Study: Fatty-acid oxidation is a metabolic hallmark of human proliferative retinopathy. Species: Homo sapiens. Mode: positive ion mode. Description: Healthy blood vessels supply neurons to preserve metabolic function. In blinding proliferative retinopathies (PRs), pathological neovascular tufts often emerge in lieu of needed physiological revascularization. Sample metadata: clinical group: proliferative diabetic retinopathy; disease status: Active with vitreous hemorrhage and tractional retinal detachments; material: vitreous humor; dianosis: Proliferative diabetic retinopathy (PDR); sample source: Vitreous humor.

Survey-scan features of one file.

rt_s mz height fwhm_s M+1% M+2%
71 96.044 6.8e5 7 6 -
72 83.060 1.7e6 5 5 -
72 181.073 9.2e5 5 10 -
72 82.052 6.0e5 9 - -
73 275.991 6.4e5 13 - -
73 85.076 5.8e5 2 - -
73 319.284 1.8e5 4 24 -
73 109.052 1.8e5 10 - -
73 336.310 1.4e5 5 17 -
73 662.145 1.2e5 6 36 -
73 347.315 1.1e5 5 26 -
73 163.133 6.0e5 21 - -
73 81.045 2.3e5 3 - -
73 364.342 1.5e5 5 - -
73 125.090 1.3e5 64 - -
74 138.055 1.7e5 10 - -
74 139.063 1.4e5 7 - -
74 228.196 1.1e6 62 - -
76 85.076 3.8e5 3 - -
76 123.079 3.2e5 2 - -
78 173.081 1.5e5 10 - -
78 217.107 1.3e6 17 - -
80 85.076 5.0e5 3 - -
80 123.079 3.0e5 2 - -
81 140.107 1.3e6 13 - -
81 118.065 7.8e5 37 - -
81 173.081 1.2e5 4 - -
82 338.341 1.5e5 45 - -
84 173.081 1.2e5 2 - -
84 371.162 1.4e5 6 21 -
86 357.147 1.3e5 7 20 -
86 110.060 2.0e5 8 - -
86 300.960 1.2e5 8 - -
88 416.316 2.0e5 3 28 -
89 85.076 3.2e5 2 - -
89 110.071 1.1e5 5 - -
90 214.084 1.1e5 7 - -
90 223.988 9.1e5 13 - -
91 85.076 3.9e5 2 - -
91 82.052 3.9e5 2 - -
